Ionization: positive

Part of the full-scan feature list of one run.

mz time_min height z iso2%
104.052 1.46 3.6e1 - -
733.055 1.48 3.2e1 - -
1428.016 1.50 3.8e1 - -
114.037 1.51 2.5e1 - -
1055.938 1.51 2.1e1 - -
101.040 1.53 4.2e1 - -
968.967 1.53 2.6e1 - -
398.052 1.53 2.4e1 - -
707.989 1.53 1.8e1 - -
970.986 1.55 4.2e1 - -
292.990 1.55 3.3e1 - -
443.992 1.55 3.3e1 - -
466.964 1.55 3.1e1 - -
463.973 1.55 2.6e1 - -
709.981 1.55 2.3e1 - -
223.066 1.55 2.0e1 - -
478.003 1.55 1.9e1 - -
490.972 1.56 2.8e1 - -
718.014 1.58 3.6e1 - -
145.050 1.58 3.2e1 - -
413.006 1.58 1.8e1 - -
546.125 1.62 4.2e1 - -
142.992 1.62 3.1e1 - -
157.978 1.62 2.7e1 - -
147.952 1.63 2.6e1 - -
130.966 1.63 1.6e1 - -
306.959 1.65 3.2e1 - -
229.972 1.65 2.6e1 - -
115.037 1.65 2.6e1 - -
332.129 1.65 1.9e1 - -
104.107 1.65 1.8e1 - -
223.071 1.65 1.7e1 - -
407.998 1.65 1.4e1 - -
113.964 1.65 1.1e1 - -
261.058 1.67 2.8e1 - -
308.961 1.67 2.5e1 - -
203.054 1.67 2.5e1 - -
453.838 1.67 1.1e1 - -
282.054 1.67 1.0e1 - -
102.970 1.67 9.4e0 - -
258.983 1.68 3.7e1 - -
224.077 1.68 2.3e1 - -
252.964 1.68 2.2e1 - -
143.030 1.68 1.6e1 - -
283.942 1.68 6.1e0 - -
153.953 1.68 4.2e0 - -
413.000 1.70 3.2e1 - -
341.004 1.70 2.3e1 - -
324.971 1.70 1.8e1 - -
171.968 1.70 1.4e1 - -
138.967 1.70 1.0e1 - -
160.107 1.73 2.1e1 - -
271.012 1.73 1.8e1 - -
515.048 1.73 1.3e1 - -
182.961 1.77 3.1e1 - -
154.967 1.77 3.0e1 - -
161.970 1.77 1.6e1 - -
382.839 1.77 1.4e1 - -
139.988 1.79 4.3e1 - -
139.002 1.79 1.8e1 - -
297.081 1.80 3.9e1 - -
140.952 1.80 2.5e1 - -
116.953 1.80 2.1e1 - -
125.963 1.80 1.7e1 - -
384.839 1.80 1.1e1 - -
870.234 1.82 4.3e1 - -
133.051 1.82 3.5e1 - -
295.101 1.82 3.4e1 - -
229.067 1.82 1.7e1 - -
127.037 1.82 1.5e1 - -
265.087 1.84 4.3e1 - -
487.153 1.84 3.3e1 - -
943.302 1.84 3.0e1 - -
133.047 1.84 3.0e1 - -
145.052 1.85 1.3e1 - -
115.038 1.87 4.1e1 - -
759.687 1.87 3.0e1 - -
687.104 1.87 1.6e1 - -
782.253 1.89 3.7e1 - -
351.089 1.89 3.4e1 - -
940.180 1.89 3.1e1 - -
691.103 1.90 4.1e1 - -
113.963 1.90 3.4e1 - -
671.086 1.90 1.3e1 - -
148.058 1.90 1.1e1 - -
358.092 1.90 1.1e1 - -
128.030 1.94 1.0e1 - -
300.106 1.96 3.1e1 - -
199.936 1.96 2.4e1 - -
119.958 1.96 1.1e1 - -
153.125 1.96 8.1e0 - -
175.058 1.97 2.6e1 - -
133.972 1.97 1.6e1 - -
178.991 1.97 8.9e0 - -
664.213 1.99 3.2e1 - -
281.048 1.99 2.2e1 - -
493.985 1.99 1.3e1 - -
703.121 2.01 3.7e1 - -
127.039 2.01 1.5e1 - -
365.105 2.01 1.5e1 - -
325.107 2.01 1.1e1 - -
702.122 2.02 3.5e1 - -
130.965 2.02 1.6e1 - -
778.307 2.06 4.4e1 - -
496.122 2.07 1.9e1 - -
179.067 2.07 1.1e1 - -
496.113 2.11 2.2e1 - -
685.152 2.11 1.3e1 - -
159.964 2.11 1.0e1 - -
175.059 2.11 9.3e0 - -
182.964 2.13 2.6e1 - -
493.973 2.13 1.5e1 - -
130.049 2.13 1.2e1 - -
138.979 2.18 3.6e1 - -
155.972 2.18 1.1e1 - -
388.834 2.18 7.9e0 - -
153.955 2.18 7.1e0 - -
380.841 2.19 1.5e1 - -
187.924 2.19 1.0e1 - -
111.021 2.19 8.1e0 - -
104.108 2.19 6.1e0 - -
223.985 2.19 6.1e0 - -
181.929 2.19 5.1e0 - -
185.988 2.21 2.1e1 - -
128.951 2.21 2.0e1 - -
139.986 2.23 4.3e1 - -
125.964 2.23 2.8e1 - -
114.963 2.23 2.3e1 - -
308.092 2.23 2.1e1 - -
108.960 2.23 1.7e1 - -
116.959 2.23 1.6e1 - -
182.960 2.24 2.8e1 - -
137.061 2.26 3.8e1 - -
101.011 2.26 1.9e1 - -
145.048 2.26 1.4e1 - -
161.967 2.26 1.0e1 - -
159.962 2.26 9.1e0 - -
133.976 2.28 3.0e1 - -
384.833 2.28 1.8e1 - -
142.962 2.28 1.2e1 - -
109.969 2.28 1.1e1 - -
250.859 2.28 6.1e0 - -
128.953 2.30 2.7e1 - -
301.847 2.30 1.1e1 - -
108.517 2.30 7.1e0 - -
267.898 2.31 1.6e1 - -
185.925 2.31 1.1e1 - -
286.136 2.33 2.4e1 - -
142.987 2.35 3.7e1 - -
339.809 2.35 9.1e0 - -
297.082 2.36 2.8e1 - -
116.972 2.36 6.5e0 - -
670.059 2.40 3.1e1 - -
100.960 2.43 1.8e1 - -
155.002 2.43 1.5e1 - -
156.991 2.43 1.2e1 - -
308.088 2.45 1.6e1 - -
111.017 2.45 9.1e0 - -
119.960 2.47 1.8e1 - -
125.967 2.48 3.5e1 - -
223.055 2.48 3.4e1 - -
100.011 2.48 3.2e1 - -
114.967 2.48 2.5e1 - -
281.048 2.48 2.0e1 - -
108.962 2.48 1.6e1 - -
383.832 2.48 1.6e1 - -
381.844 2.48 1.4e1 - -
147.952 2.50 2.1e1 - -
109.965 2.50 8.1e0 - -
380.844 2.52 2.0e1 - -
112.956 2.52 1.1e1 - -
223.992 2.52 1.1e1 - -
153.959 2.52 1.0e1 - -
102.010 2.52 8.1e0 - -
186.955 2.53 4.3e1 - -
114.962 2.53 2.3e1 - -
128.950 2.53 2.2e1 - -
142.991 2.55 3.5e1 - -
130.966 2.55 2.9e1 - -
178.992 2.55 1.8e1 - -
153.124 2.55 7.2e0 - -
297.078 2.57 2.1e1 - -
146.956 2.57 1.1e1 - -
118.964 2.57 6.1e0 - -
121.958 2.58 8.1e0 - -
162.057 2.60 3.6e1 - -
153.957 2.60 1.5e1 - -
187.914 2.60 7.1e0 - -
145.051 2.62 2.6e1 - -
308.081 2.62 8.1e0 - -
113.941 2.64 1.0e1 - -
211.426 2.64 9.7e0 - -
154.969 2.65 4.0e1 - -
111.018 2.65 1.7e1 - -
281.052 2.65 1.7e1 - -
116.963 2.65 1.3e1 - -
159.963 2.65 1.1e1 - -
161.970 2.65 9.1e0 - -
382.839 2.67 1.7e1 - -
441.788 2.67 6.9e0 - -
154.966 2.69 4.4e1 - -
156.965 2.69 1.2e1 - -
103.962 2.69 1.1e1 - -
155.005 2.69 1.0e1 - -
250.867 2.69 5.1e0 - -
385.838 2.70 1.7e1 - -
339.827 2.70 8.1e0 - -
185.985 2.72 2.0e1 - -
384.834 2.72 1.5e1 - -
102.506 2.72 1.3e1 - -
116.967 2.72 1.0e1 - -
139.984 2.74 3.8e1 - -
126.968 2.74 1.7e1 - -
304.854 2.74 1.3e1 - -
195.919 2.74 8.1e0 - -
158.003 2.75 1.1e1 - -
109.967 2.75 1.0e1 - -
118.964 2.75 9.6e0 - -
139.988 2.77 4.5e1 - -
300.866 2.77 1.5e1 - -
379.839 2.77 1.2e1 - -
158.082 2.79 2.7e1 - -
110.975 2.79 1.1e1 - -
298.080 2.79 1.0e1 - -
125.963 2.81 3.2e1 - -
182.961 2.81 3.1e1 - -
112.016 2.82 6.9e0 - -
108.515 2.86 1.1e1 - -
254.965 2.87 1.7e1 - -
127.042 2.87 1.2e1 - -
281.056 2.89 2.0e1 - -
124.958 2.89 1.3e1 - -
128.028 2.89 1.0e1 - -
119.960 2.94 1.5e1 - -
297.082 2.96 2.4e1 - -
383.837 2.96 1.7e1 - -
100.956 2.98 1.4e1 - -
185.927 2.99 7.1e0 - -
108.514 3.01 1.1e1 - -
108.909 3.01 5.1e0 - -
188.980 3.03 1.2e1 - -
137.964 3.04 4.1e1 - -
128.950 3.04 2.4e1 - -
108.961 3.04 2.2e1 - -
112.954 3.04 1.3e1 - -
101.506 3.06 3.8e1 - -
391.277 3.06 1.2e1 - -
297.863 3.06 1.2e1 - -
109.970 3.06 1.0e1 - -
135.972 3.08 2.2e1 - -
236.945 3.08 1.3e1 - -
384.842 3.09 2.0e1 - -
116.970 3.09 1.7e1 - -
302.852 3.09 1.6e1 - -
103.963 3.11 1.1e1 - -
101.008 3.13 3.6e1 - -
382.840 3.13 2.0e1 - -
493.966 3.15 3.9e1 - -
145.046 3.15 3.3e1 - -
114.038 3.15 2.6e1 - -
127.038 3.15 1.4e1 - -
185.985 3.16 2.2e1 - -
112.016 3.16 1.2e1 - -
124.960 3.18 1.2e1 - -
147.946 3.20 2.3e1 - -
384.832 3.20 1.8e1 - -
102.508 3.20 1.0e1 - -
179.064 3.20 1.0e1 - -
297.078 3.21 2.7e1 - -
126.971 3.21 1.7e1 - -
192.064 3.23 3.6e1 - -
142.991 3.23 2.4e1 - -
146.062 3.23 2.3e1 - -
124.956 3.23 1.7e1 - -
125.964 3.25 3.2e1 - -
108.516 3.25 1.3e1 - -
153.959 3.25 1.2e1 - -
144.962 3.25 1.1e1 - -
114.969 3.26 1.9e1 - -
177.054 3.26 1.7e1 - -
195.911 3.26 6.1e0 - -
137.964 3.28 3.7e1 - -
111.017 3.28 3.5e1 - -
297.083 3.28 2.7e1 - -
281.048 3.28 1.4e1 - -
109.966 3.28 1.3e1 - -
178.986 3.30 1.5e1 - -
298.081 3.30 1.2e1 - -
270.863 3.30 6.7e0 - -
135.969 3.33 1.9e1 - -
126.967 3.33 1.5e1 - -
714.082 3.37 3.6e1 - -
234.035 3.37 3.6e1 - -
378.989 3.38 3.4e1 - -
463.082 3.38 2.9e1 - -
367.091 3.42 4.2e1 - -
145.048 3.42 3.0e1 - -
385.843 3.49 2.0e1 - -
126.964 3.50 1.4e1 - -
154.967 3.54 3.9e1 - -
161.968 3.54 1.1e1 - -
857.134 3.55 3.2e1 - -
158.000 3.55 1.4e1 - -
112.013 3.57 1.9e1 - -
552.037 3.57 1.6e1 - -
281.051 3.57 1.3e1 - -
186.954 3.59 4.2e1 - -
297.079 3.59 2.1e1 - -
114.972 3.59 1.8e1 - -
142.991 3.60 2.5e1 - -
386.835 3.62 1.4e1 - -
125.964 3.66 2.9e1 - -
302.851 3.66 1.6e1 - -
118.960 3.66 9.1e0 - -
100.957 3.67 2.1e1 - -
382.837 3.69 2.3e1 - -
135.970 3.69 2.1e1 - -
119.956 3.69 1.8e1 - -
155.002 3.69 1.8e1 - -
158.004 3.71 1.2e1 - -
849.101 3.76 3.6e1 - -
878.167 3.76 2.6e1 - -
489.037 3.76 1.7e1 - -
112.958 3.77 1.5e1 - -
182.961 3.81 3.0e1 - -
116.964 3.81 1.6e1 - -
158.000 3.81 1.4e1 - -
159.965 3.83 1.3e1 - -
195.063 3.84 4.4e1 - -
385.101 3.84 2.8e1 - -
281.045 3.84 2.0e1 - -
153.958 3.84 1.2e1 - -
223.059 3.86 2.8e1 - -
124.961 3.86 1.0e1 - -
111.018 3.88 2.8e1 - -
147.946 3.89 1.8e1 - -
102.504 3.94 1.3e1 - -
773.202 3.98 4.1e1 - -
354.548 3.98 3.6e1 - -
659.134 3.98 2.2e1 - -
948.123 4.00 3.2e1 - -
679.085 4.00 1.9e1 - -
585.066 4.00 1.7e1 - -
185.986 4.00 1.6e1 - -
741.035 4.01 2.6e1 - -
546.040 4.01 2.4e1 - -
125.966 4.03 3.0e1 - -
182.965 4.05 2.7e1 - -
141.989 4.05 1.6e1 - -
130.966 4.08 2.4e1 - -
149.022 4.08 9.6e0 - -
384.846 4.10 1.6e1 - -
223.989 4.10 1.1e1 - -
719.041 4.11 2.2e1 - -
128.950 4.13 2.5e1 - -
189.928 4.13 1.0e1 - -
297.079 4.15 2.4e1 - -
112.016 4.15 2.2e1 - -
202.124 4.15 1.3e1 - -
108.518 4.15 1.2e1 - -
114.963 4.17 2.5e1 - -
124.956 4.17 1.6e1 - -
135.968 4.18 2.2e1 - -
108.962 4.20 2.6e1 - -
100.958 4.20 2.2e1 - -
185.985 4.20 1.9e1 - -
102.505 4.20 1.1e1 - -
178.990 4.22 1.7e1 - -
144.960 4.22 1.1e1 - -
125.964 4.23 3.3e1 - -
742.231 4.23 2.9e1 - -
236.936 4.25 1.7e1 - -
667.226 4.28 3.2e1 - -
946.661 4.28 2.7e1 - -
127.038 4.28 2.5e1 - -
1311.193 4.30 3.6e1 - -
949.140 4.30 2.1e1 - -
717.049 4.32 3.8e1 - -
145.048 4.37 4.3e1 - -
1262.244 4.39 3.2e1 - -
639.121 4.40 4.1e1 - -
380.833 4.44 1.7e1 - -
156.983 4.44 1.4e1 - -
742.230 4.46 4.2e1 - -
182.962 4.46 2.4e1 - -
108.960 4.46 2.0e1 - -
130.966 4.47 2.5e1 - -
100.959 4.47 2.0e1 - -
112.955 4.47 1.7e1 - -
126.969 4.47 1.4e1 - -
159.965 4.47 1.3e1 - -
313.898 4.47 1.3e1 - -
109.968 4.47 1.3e1 - -
155.002 4.47 1.0e1 - -
101.009 4.49 4.1e1 - -
185.984 4.49 1.6e1 - -
304.854 4.49 1.5e1 - -
102.506 4.49 1.4e1 - -
155.970 4.49 1.3e1 - -
108.964 4.51 1.7e1 - -
